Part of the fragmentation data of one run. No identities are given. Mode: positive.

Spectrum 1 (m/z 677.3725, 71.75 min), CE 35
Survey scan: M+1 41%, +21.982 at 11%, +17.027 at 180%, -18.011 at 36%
{231.1963, 174}; {246.1500, 300}; {272.7440, 448}; {343.1285, 201}; {394.4629, 139}; {424.0566, 388}; {504.2881, 251}; {511.3870, 443}; {537.4837, 150}; {587.7076, 203}; {617.5220, 322}; {629.5989, 202}; {640.9493, 153}; {644.5494, 366}; {658.1944, 188}; {659.2041, 999}; {660.2045, 230}; {662.3793, 154}

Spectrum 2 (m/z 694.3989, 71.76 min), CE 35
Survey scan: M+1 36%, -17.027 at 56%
{385.1316, 174}; {393.1383, 209}; {428.9180, 189}; {435.5344, 201}; {444.3196, 174}; {515.2520, 167}; {523.4370, 316}; {531.0670, 387}; {561.8059, 229}; {577.0905, 258}; {595.2879, 490}; {597.1603, 236}; {633.0058, 352}; {660.2899, 463}; {661.6039, 167}; {676.7380, 452}; {677.5244, 999}; {679.9290, 230}

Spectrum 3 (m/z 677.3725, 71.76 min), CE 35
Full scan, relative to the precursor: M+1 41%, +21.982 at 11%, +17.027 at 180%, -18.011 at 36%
{204.1952, 253}; {204.9694, 287}; {286.2245, 965}; {309.9761, 349}; {425.1316, 525}; {469.0870, 303}; {502.1002, 472}; {516.5582, 414}; {548.1728, 268}; {595.1218, 319}; {610.9399, 472}; {631.9581, 728}; {642.4140, 274}; {643.0285, 643}; {655.3642, 221}; {659.5854, 871}; {660.4092, 999}; {669.0095, 398}

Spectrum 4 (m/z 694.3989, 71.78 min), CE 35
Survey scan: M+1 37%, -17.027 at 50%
{242.9600, 124}; {303.2532, 101}; {325.0580, 133}; {335.2810, 166}; {338.3106, 147}; {353.3544, 738}; {453.2548, 725}; {454.4246, 101}; {480.9999, 439}; {482.4647, 168}; {497.3975, 899}; {514.4895, 186}; {515.1651, 176}; {569.1403, 103}; {659.3723, 569}; {662.1725, 98}; {676.3828, 999}; {677.0744, 109}

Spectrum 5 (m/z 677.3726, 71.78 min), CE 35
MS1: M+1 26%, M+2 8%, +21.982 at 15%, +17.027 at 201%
{221.0372, 237}; {271.0268, 999}; {295.3135, 340}; {339.3940, 310}; {357.2008, 340}; {419.3509, 246}; {422.9668, 482}; {453.4803, 490}; {505.2844, 429}; {515.4021, 512}; {532.2964, 551}; {560.8891, 412}; {585.9415, 848}; {587.1764, 258}; {603.3660, 337}; {617.1375, 420}; {641.3555, 289}; {659.0731, 463}

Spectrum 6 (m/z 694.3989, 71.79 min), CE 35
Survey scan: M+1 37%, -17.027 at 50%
{271.1395, 369}; {353.2868, 203}; {357.1784, 239}; {397.2756, 225}; {498.2194, 204}; {501.2329, 296}; {513.0028, 213}; {515.2566, 519}; {568.3525, 224}; {571.3685, 236}; {597.3182, 460}; {637.3901, 252}; {659.5738, 300}; {676.5836, 431}; {677.3541, 999}; {677.9664, 309}; {683.1488, 200}; {685.2133, 271}

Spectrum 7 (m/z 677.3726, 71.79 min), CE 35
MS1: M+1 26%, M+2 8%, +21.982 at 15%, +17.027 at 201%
{247.1498, 547}; {307.1879, 340}; {333.8725, 395}; {402.3188, 314}; {413.2345, 314}; {443.3561, 523}; {521.2744, 689}; {528.1143, 329}; {531.0861, 567}; {593.1733, 732}; {618.5486, 410}; {625.3851, 311}; {632.1893, 285}; {644.2660, 312}; {645.7496, 468}; {650.3252, 533}; {655.1306, 523}; {660.4733, 999}

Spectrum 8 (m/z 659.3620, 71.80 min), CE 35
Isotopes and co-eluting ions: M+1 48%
{285.2446, 81}; {303.1155, 134}; {305.3183, 89}; {335.3224, 803}; {341.3915, 110}; {345.4141, 103}; {351.1765, 122}; {369.2829, 391}; {377.4028, 240}; {387.2762, 191}; {389.1612, 78}; {405.2565, 144}; {419.3873, 87}; {443.3858, 999}; {461.4101, 788}; {479.3241, 677}; {497.3074, 280}; {641.3552, 142}

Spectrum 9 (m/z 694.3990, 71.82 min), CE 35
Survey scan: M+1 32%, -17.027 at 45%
{355.3044, 278}; {395.3474, 266}; {455.1417, 385}; {481.7054, 343}; {548.2551, 267}; {555.1905, 284}; {563.1550, 907}; {595.4186, 330}; {597.1729, 296}; {597.8786, 259}; {636.4464, 590}; {637.3204, 249}; {645.1454, 227}; {648.7812, 322}; {649.6970, 215}; {651.3925, 217}; {659.5881, 500}; {677.2474, 999}

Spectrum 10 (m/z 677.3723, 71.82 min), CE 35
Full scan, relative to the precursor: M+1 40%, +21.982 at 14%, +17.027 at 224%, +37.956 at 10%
{271.1538, 305}; {349.2451, 122}; {367.7482, 108}; {372.0441, 240}; {449.2381, 94}; {461.4492, 183}; {463.7705, 108}; {465.4833, 129}; {470.5764, 157}; {559.9286, 275}; {581.9453, 163}; {604.2365, 101}; {615.7226, 102}; {618.3321, 389}; {625.2616, 169}; {642.2072, 295}; {643.4264, 198}; {660.0972, 999}

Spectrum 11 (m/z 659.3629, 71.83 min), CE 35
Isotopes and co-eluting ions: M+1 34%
{261.2786, 173}; {303.3553, 155}; {327.2582, 108}; {333.2557, 113}; {335.3238, 778}; {345.4005, 119}; {351.3477, 379}; {369.3603, 498}; {377.3867, 324}; {387.4389, 292}; {405.3940, 213}; {419.3987, 166}; {425.3163, 209}; {443.2883, 999}; {461.4155, 713}; {479.2341, 885}; {497.3365, 276}; {641.1231, 134}

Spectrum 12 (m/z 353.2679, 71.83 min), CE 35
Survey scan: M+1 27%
{149.1214, 50}; {163.1712, 49}; {173.0126, 48}; {243.2436, 256}; {261.2780, 999}; {279.2902, 83}; {335.3377, 409}

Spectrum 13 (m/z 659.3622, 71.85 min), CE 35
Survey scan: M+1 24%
{243.1883, 143}; {261.2667, 230}; {303.2406, 153}; {327.3256, 134}; {335.2300, 985}; {341.3450, 145}; {351.3672, 375}; {369.3120, 446}; {377.3730, 364}; {387.2955, 254}; {405.4034, 150}; {419.2795, 202}; {425.4521, 169}; {443.3478, 999}; {461.3314, 745}; {479.2211, 777}; {497.3578, 348}; {641.3837, 150}

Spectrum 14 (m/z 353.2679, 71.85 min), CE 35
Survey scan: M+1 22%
{243.2384, 313}; {261.3143, 999}; {279.3029, 119}; {317.3768, 43}; {335.2786, 446}

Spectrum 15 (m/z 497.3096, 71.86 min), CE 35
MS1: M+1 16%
{187.1208, 69}; {199.1103, 95}; {243.2391, 103}; {261.2793, 229}; {303.3112, 103}; {315.3195, 87}; {317.2972, 103}; {327.3507, 140}; {335.3283, 999}; {345.3206, 71}; {351.2833, 183}; {369.3140, 194}; {377.3456, 92}; {387.2870, 142}; {405.3465, 119}; {443.3038, 276}; {461.4064, 372}; {479.2794, 516}

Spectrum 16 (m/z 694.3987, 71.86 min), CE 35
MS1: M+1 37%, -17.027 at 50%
{358.2867, 999}; {534.3367, 210}; {615.3793, 638}; {660.9022, 46}; {678.5641, 88}

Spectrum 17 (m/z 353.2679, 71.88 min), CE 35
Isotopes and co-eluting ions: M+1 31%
{149.0705, 43}; {163.1084, 52}; {173.1393, 45}; {243.2174, 278}; {261.2202, 999}; {263.1267, 41}; {279.2496, 110}; {317.3506, 49}; {335.3272, 431}

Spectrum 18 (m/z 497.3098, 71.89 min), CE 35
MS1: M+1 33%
{173.1937, 86}; {241.2419, 67}; {243.2503, 151}; {259.2255, 71}; {261.2831, 250}; {301.2601, 70}; {303.3694, 78}; {315.2059, 71}; {317.2612, 80}; {333.2308, 78}; {335.2723, 999}; {351.2948, 240}; {369.2993, 254}; {387.3258, 106}; {405.3307, 88}; {443.3661, 305}; {461.2433, 328}; {479.2645, 494}

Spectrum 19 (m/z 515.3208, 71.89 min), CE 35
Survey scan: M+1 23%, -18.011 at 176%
{206.9527, 206}; {261.2037, 92}; {278.8232, 139}; {291.2763, 168}; {355.1478, 118}; {358.2792, 103}; {367.1912, 107}; {383.4066, 97}; {385.1188, 113}; {389.8878, 97}; {405.2720, 108}; {406.8203, 150}; {408.1456, 171}; {408.8918, 117}; {423.2513, 132}; {469.3253, 115}; {479.2635, 161}; {497.3325, 999}

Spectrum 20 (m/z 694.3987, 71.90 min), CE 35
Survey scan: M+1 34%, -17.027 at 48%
{358.1949, 896}; {358.8194, 300}; {534.6700, 92}; {615.5250, 999}; {678.6969, 93}

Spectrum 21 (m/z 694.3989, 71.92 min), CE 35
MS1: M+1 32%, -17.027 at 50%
{277.1459, 87}; {358.2679, 999}; {534.7078, 71}; {615.6138, 720}; {678.0885, 59}

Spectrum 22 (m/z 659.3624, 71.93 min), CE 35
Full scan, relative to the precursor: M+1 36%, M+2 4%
{328.3469, 221}; {334.2722, 190}; {335.3279, 390}; {336.2868, 678}; {341.3156, 137}; {342.2676, 163}; {352.1957, 406}; {370.3755, 299}; {388.2728, 234}; {420.4183, 177}; {426.3810, 250}; {443.4160, 470}; {444.3859, 858}; {461.4644, 231}; {462.4730, 763}; {479.2858, 382}; {480.3683, 999}; {498.4388, 241}

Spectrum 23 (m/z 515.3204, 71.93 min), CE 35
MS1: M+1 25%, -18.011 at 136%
{269.0529, 154}; {327.3713, 101}; {335.2248, 90}; {385.2702, 168}; {386.9602, 96}; {427.2612, 109}; {431.3840, 114}; {441.3666, 228}; {443.1484, 350}; {455.2189, 142}; {466.4255, 106}; {469.4086, 157}; {471.2718, 139}; {473.9008, 97}; {479.2927, 205}; {483.5234, 102}; {497.2639, 999}; {498.3977, 221}

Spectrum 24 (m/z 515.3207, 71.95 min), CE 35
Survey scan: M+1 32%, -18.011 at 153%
{269.2182, 128}; {270.9539, 87}; {284.0287, 105}; {301.0427, 115}; {303.2869, 74}; {325.2980, 368}; {383.1855, 87}; {388.1494, 104}; {441.0203, 132}; {451.2578, 99}; {457.2745, 170}; {461.4234, 175}; {469.0672, 75}; {473.4744, 85}; {478.4178, 73}; {479.3636, 260}; {483.0218, 122}; {497.2657, 999}

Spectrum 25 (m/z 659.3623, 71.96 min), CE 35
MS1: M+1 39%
{262.3262, 150}; {328.2176, 122}; {334.3509, 131}; {335.3475, 473}; {336.3973, 567}; {352.3954, 169}; {369.3967, 187}; {370.3868, 270}; {378.4174, 462}; {388.4141, 348}; {390.2385, 126}; {443.4819, 363}; {444.4244, 999}; {461.4675, 233}; {462.4980, 528}; {479.3676, 194}; {480.2565, 776}; {498.3176, 314}

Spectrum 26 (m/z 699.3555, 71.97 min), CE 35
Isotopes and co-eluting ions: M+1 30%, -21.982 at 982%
{365.1717, 76}; {537.3472, 999}; {538.4460, 137}

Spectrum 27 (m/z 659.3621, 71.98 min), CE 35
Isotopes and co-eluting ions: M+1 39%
{335.4009, 530}; {336.2965, 785}; {342.0250, 175}; {351.1387, 228}; {352.2999, 306}; {370.2701, 334}; {377.1998, 215}; {378.3577, 362}; {388.4072, 183}; {406.4094, 187}; {420.4007, 253}; {444.4131, 919}; {461.2675, 267}; {462.4089, 563}; {479.4310, 318}; {480.3951, 999}; {498.2890, 393}; {642.4216, 256}

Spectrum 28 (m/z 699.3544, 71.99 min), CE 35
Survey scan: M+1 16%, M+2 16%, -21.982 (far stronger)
{365.1794, 71}; {537.3632, 999}; {538.4351, 126}

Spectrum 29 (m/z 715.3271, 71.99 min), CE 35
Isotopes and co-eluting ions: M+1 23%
{237.1076, 220}; {273.8933, 232}; {391.3338, 208}; {417.3755, 232}; {437.1354, 350}; {439.2263, 279}; {447.8972, 315}; {455.5450, 362}; {459.0959, 255}; {471.4366, 207}; {515.0738, 316}; {602.5662, 278}; {608.1370, 692}; {612.0130, 482}; {617.4188, 426}; {654.1165, 675}; {697.0671, 999}; {697.9555, 343}

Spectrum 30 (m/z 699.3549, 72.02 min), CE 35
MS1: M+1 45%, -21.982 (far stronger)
{365.2259, 55}; {421.2642, 49}; {537.3522, 999}; {538.4518, 133}

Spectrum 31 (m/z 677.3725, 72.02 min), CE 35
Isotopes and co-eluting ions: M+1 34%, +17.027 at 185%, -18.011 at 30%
{271.1780, 999}; {289.2908, 235}; {343.2357, 155}; {361.1666, 183}; {379.1196, 179}; {387.7502, 254}; {391.2573, 147}; {397.4094, 190}; {403.3697, 261}; {432.9708, 213}; {478.8747, 199}; {500.6666, 167}; {519.3005, 164}; {545.1829, 216}; {574.5067, 267}; {617.2963, 159}; {623.6849, 148}; {661.1588, 420}

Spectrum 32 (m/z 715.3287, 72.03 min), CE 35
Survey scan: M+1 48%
{207.7559, 217}; {267.2258, 242}; {287.1694, 408}; {311.0578, 456}; {450.2278, 314}; {452.9706, 276}; {472.2133, 739}; {483.4839, 265}; {513.5038, 255}; {519.2441, 634}; {520.1483, 217}; {530.8763, 216}; {539.2043, 367}; {556.3738, 304}; {583.4247, 745}; {623.5305, 214}; {653.6718, 230}; {671.5220, 999}

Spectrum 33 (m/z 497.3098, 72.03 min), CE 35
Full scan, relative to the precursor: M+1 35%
{244.2599, 104}; {260.2886, 135}; {261.2812, 129}; {304.3445, 157}; {310.2681, 111}; {316.2481, 149}; {334.3535, 109}; {335.2902, 362}; {336.2435, 999}; {342.2787, 101}; {352.3652, 175}; {370.3237, 251}; {378.4206, 102}; {406.2834, 120}; {432.5143, 122}; {444.2746, 592}; {462.3806, 539}; {480.2297, 923}

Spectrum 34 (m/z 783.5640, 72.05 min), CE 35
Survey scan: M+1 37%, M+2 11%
{403.1719, 999}; {565.0720, 47}; {607.1085, 53}; {651.2487, 273}; {697.0327, 89}; {765.0239, 40}

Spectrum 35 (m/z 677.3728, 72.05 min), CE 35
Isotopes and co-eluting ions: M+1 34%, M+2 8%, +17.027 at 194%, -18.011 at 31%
{262.9812, 114}; {271.1758, 999}; {291.2844, 114}; {301.3228, 134}; {334.2077, 185}; {375.2620, 126}; {514.0827, 159}; {545.6223, 173}; {549.5526, 226}; {573.7231, 213}; {589.2959, 140}; {609.8307, 161}; {611.7293, 158}; {619.3432, 230}; {631.7958, 166}; {635.8604, 211}; {661.2574, 822}; {670.3165, 401}

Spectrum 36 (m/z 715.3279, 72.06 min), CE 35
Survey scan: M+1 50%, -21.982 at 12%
{379.2289, 891}; {409.3181, 713}; {427.3790, 543}; {441.3787, 915}; {455.2692, 940}; {483.2703, 860}; {553.3228, 922}; {567.5334, 526}; {576.4007, 773}; {585.4471, 594}; {599.5775, 975}; {627.4725, 635}; {634.4434, 999}; {647.4962, 555}; {683.2323, 758}; {695.4201, 906}; {697.1031, 809}; {698.5678, 677}

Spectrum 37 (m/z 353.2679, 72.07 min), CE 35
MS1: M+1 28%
{243.1931, 41}; {244.1765, 230}; {261.2545, 100}; {262.2032, 649}; {280.2956, 48}; {313.2682, 159}; {318.3437, 46}; {326.3713, 999}; {336.2711, 825}

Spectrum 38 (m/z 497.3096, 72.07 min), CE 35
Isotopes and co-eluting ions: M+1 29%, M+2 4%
{200.1709, 79}; {236.1358, 71}; {261.8960, 213}; {270.1070, 88}; {289.3055, 101}; {302.1756, 73}; {304.1597, 103}; {335.2596, 409}; {336.3272, 999}; {342.2525, 85}; {351.8437, 128}; {369.9769, 129}; {378.3371, 92}; {388.2502, 247}; {426.3270, 105}; {444.3363, 546}; {462.2736, 367}; {480.3091, 722}

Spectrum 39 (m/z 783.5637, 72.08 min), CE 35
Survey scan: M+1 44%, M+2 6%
{283.0747, 49}; {403.1515, 999}; {651.1924, 304}; {697.1418, 96}; {739.0710, 44}

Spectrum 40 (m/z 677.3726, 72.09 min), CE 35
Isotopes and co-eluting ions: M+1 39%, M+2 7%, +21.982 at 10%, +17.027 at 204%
{271.0785, 999}; {319.3467, 129}; {389.3552, 184}; {403.1878, 134}; {437.5278, 185}; {473.1225, 202}; {530.9617, 218}; {541.3447, 127}; {549.6685, 111}; {559.8071, 100}; {561.3735, 151}; {594.3887, 236}; {617.7004, 196}; {619.1434, 105}; {621.6006, 260}; {658.1255, 128}; {661.3392, 789}; {662.3273, 207}

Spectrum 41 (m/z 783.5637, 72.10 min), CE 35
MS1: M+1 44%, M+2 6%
{284.2357, 57}; {403.1765, 467}; {404.2679, 999}; {470.4331, 47}; {608.0701, 66}; {651.2378, 97}; {652.1663, 358}; {698.1024, 169}; {740.1433, 96}; {766.2902, 73}

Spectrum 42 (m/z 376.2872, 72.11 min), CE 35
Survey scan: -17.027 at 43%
{144.1826, 184}; {155.0956, 92}; {173.0176, 66}; {213.9764, 53}; {221.0072, 59}; {256.1354, 63}; {272.2673, 53}; {276.0344, 80}; {313.1782, 156}; {317.1406, 216}; {318.0186, 185}; {330.3844, 218}; {341.3385, 111}; {345.1045, 63}; {358.1941, 999}; {359.1413, 474}; {360.2056, 63}; {361.1512, 109}

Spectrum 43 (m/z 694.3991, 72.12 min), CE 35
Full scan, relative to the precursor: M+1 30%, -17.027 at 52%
{272.0393, 104}; {285.7665, 111}; {335.2870, 85}; {352.8364, 267}; {437.2521, 160}; {453.3563, 457}; {461.4272, 87}; {479.2761, 104}; {481.3039, 999}; {482.2449, 205}; {497.3239, 904}; {514.4940, 129}; {520.0542, 103}; {591.4443, 87}; {604.2149, 90}; {659.1749, 658}; {676.3437, 319}; {677.0280, 174}

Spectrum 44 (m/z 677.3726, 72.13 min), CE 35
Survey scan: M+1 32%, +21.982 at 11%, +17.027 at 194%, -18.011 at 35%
{260.2559, 256}; {289.2091, 334}; {353.3736, 266}; {394.4186, 538}; {424.1976, 254}; {432.8911, 544}; {451.3304, 299}; {468.1372, 280}; {471.3933, 216}; {489.2844, 214}; {515.5819, 600}; {566.6710, 400}; {603.6110, 456}; {616.9523, 601}; {617.6697, 203}; {658.8856, 999}; {659.7571, 253}; {660.6237, 295}

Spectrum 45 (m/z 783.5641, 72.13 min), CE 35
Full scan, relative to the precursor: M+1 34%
{283.1697, 48}; {403.1906, 999}; {565.1205, 50}; {607.1818, 46}; {651.1450, 358}; {697.1044, 128}

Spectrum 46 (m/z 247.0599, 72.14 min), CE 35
{232.0250, 999}

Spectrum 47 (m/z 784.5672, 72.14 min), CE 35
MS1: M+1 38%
{403.1440, 579}; {404.2567, 999}; {566.0298, 60}; {607.2754, 45}; {639.0298, 53}; {650.9583, 48}; {652.1862, 306}; {698.0927, 163}; {739.9426, 100}; {766.1080, 63}

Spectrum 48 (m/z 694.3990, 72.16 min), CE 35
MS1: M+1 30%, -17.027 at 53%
{243.2632, 92}; {353.0935, 257}; {405.8407, 63}; {453.2020, 999}; {454.3270, 119}; {479.3121, 55}; {481.2867, 983}; {482.3573, 95}; {497.3036, 599}; {514.5599, 265}; {572.5236, 60}; {625.3026, 152}; {644.2324, 120}; {659.2817, 366}; {661.4760, 61}; {675.3328, 205}; {676.4641, 777}; {677.1352, 91}

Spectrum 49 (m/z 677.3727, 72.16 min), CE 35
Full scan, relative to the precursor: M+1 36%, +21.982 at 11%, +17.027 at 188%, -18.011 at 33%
{355.3386, 273}; {385.4276, 182}; {392.1000, 219}; {421.0737, 317}; {453.5128, 176}; {533.3163, 403}; {567.1676, 171}; {586.7807, 174}; {588.9208, 259}; {605.2453, 151}; {615.0258, 231}; {618.3839, 189}; {622.9554, 150}; {628.9418, 267}; {631.5286, 259}; {632.5770, 159}; {635.7971, 172}; {659.2746, 999}

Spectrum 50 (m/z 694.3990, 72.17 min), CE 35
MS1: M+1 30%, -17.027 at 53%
{325.0850, 89}; {353.3284, 75}; {360.3923, 102}; {408.9343, 91}; {481.2101, 79}; {482.2082, 110}; {483.1844, 79}; {498.8265, 212}; {501.5606, 93}; {533.2322, 180}; {539.7153, 125}; {563.3264, 195}; {581.3250, 89}; {597.6011, 284}; {651.5590, 88}; {660.3732, 279}; {677.2066, 999}; {678.0102, 120}

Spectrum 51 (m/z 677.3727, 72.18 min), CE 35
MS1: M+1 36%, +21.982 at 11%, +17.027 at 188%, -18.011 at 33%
{252.9414, 161}; {272.0409, 247}; {336.1808, 249}; {358.3140, 376}; {373.4140, 200}; {405.4775, 209}; {415.2310, 473}; {469.3616, 200}; {505.2424, 313}; {507.6092, 239}; {516.3857, 340}; {534.0351, 180}; {580.2612, 180}; {588.1406, 151}; {597.3419, 385}; {632.3725, 239}; {633.9119, 276}; {660.2319, 999}

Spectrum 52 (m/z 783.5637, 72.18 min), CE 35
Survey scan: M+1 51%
{284.0309, 45}; {403.2356, 565}; {404.2845, 999}; {652.1713, 434}; {697.9752, 120}; {740.1837, 45}; {765.9669, 84}

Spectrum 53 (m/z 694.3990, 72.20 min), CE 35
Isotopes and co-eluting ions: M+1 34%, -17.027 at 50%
{271.2407, 246}; {353.3115, 328}; {356.3324, 143}; {453.3161, 999}; {454.3179, 560}; {479.3682, 227}; {481.3361, 740}; {482.3393, 560}; {497.3456, 704}; {498.0596, 204}; {505.4746, 151}; {515.0900, 245}; {521.5766, 136}; {535.3243, 110}; {647.7227, 181}; {659.0958, 642}; {676.3613, 486}; {680.5618, 138}

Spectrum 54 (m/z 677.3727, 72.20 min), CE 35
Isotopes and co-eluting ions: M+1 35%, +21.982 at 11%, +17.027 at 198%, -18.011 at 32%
{277.1413, 225}; {434.1747, 118}; {447.4704, 121}; {453.2563, 287}; {455.2275, 109}; {497.1761, 134}; {505.5558, 178}; {563.5441, 450}; {594.8693, 124}; {599.1458, 271}; {609.9717, 215}; {617.5875, 134}; {633.7300, 159}; {641.2096, 142}; {648.5974, 118}; {657.3223, 101}; {658.7982, 999}; {659.5633, 175}

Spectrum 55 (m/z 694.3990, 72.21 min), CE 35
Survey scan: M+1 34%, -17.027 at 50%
{235.1908, 205}; {286.0113, 281}; {349.2880, 373}; {354.3730, 253}; {409.1450, 590}; {431.1049, 367}; {453.8227, 562}; {455.2678, 386}; {463.1449, 314}; {463.8340, 207}; {492.3834, 261}; {497.4375, 253}; {547.6385, 270}; {563.2200, 244}; {597.2245, 710}; {622.4103, 187}; {635.2497, 419}; {677.5056, 999}

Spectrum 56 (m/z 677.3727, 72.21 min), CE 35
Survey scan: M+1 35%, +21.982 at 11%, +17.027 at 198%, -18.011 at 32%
{272.0187, 142}; {341.2562, 328}; {352.0843, 309}; {434.0764, 271}; {467.5111, 153}; {502.3915, 251}; {511.5056, 221}; {516.1611, 324}; {516.7756, 161}; {560.4540, 240}; {574.5425, 221}; {630.2685, 457}; {634.0648, 184}; {646.5339, 318}; {650.3889, 330}; {655.4543, 259}; {659.8137, 491}; {660.4880, 999}

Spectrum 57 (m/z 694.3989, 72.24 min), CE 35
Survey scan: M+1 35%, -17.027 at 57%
{309.2650, 199}; {320.2322, 159}; {353.8793, 262}; {414.4403, 159}; {450.5449, 164}; {454.3591, 243}; {467.3965, 145}; {506.4047, 146}; {551.4311, 199}; {597.5314, 456}; {619.6962, 152}; {649.2488, 219}; {651.5689, 194}; {653.9673, 386}; {658.3828, 218}; {670.6676, 167}; {677.4373, 999}; {678.8751, 173}

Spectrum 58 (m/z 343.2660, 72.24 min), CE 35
{314.3769, 139}; {315.3879, 42}; {325.1329, 999}

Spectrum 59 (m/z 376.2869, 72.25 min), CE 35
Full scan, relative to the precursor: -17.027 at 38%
{121.0854, 127}; {204.8880, 97}; {219.0251, 76}; {233.2499, 105}; {256.9333, 94}; {275.1769, 79}; {276.3449, 72}; {286.3473, 103}; {313.7707, 180}; {325.1495, 101}; {331.0777, 136}; {332.9147, 150}; {340.2836, 166}; {341.3098, 534}; {349.2643, 100}; {358.3315, 999}; {359.3260, 303}; {362.0338, 115}

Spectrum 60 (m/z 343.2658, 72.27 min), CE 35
{314.3774, 196}; {315.3220, 62}; {325.2738, 999}

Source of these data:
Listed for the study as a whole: Petroselinum crispum, blank sample
Mass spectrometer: LTQ-FT (Thermo Fisher Scientific)
Sample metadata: organism: Petroselinum crispum; tissue: shoot; treatment: greenhouse grown, 34S labeled
Project: LC-MS analysis of parsley
Repository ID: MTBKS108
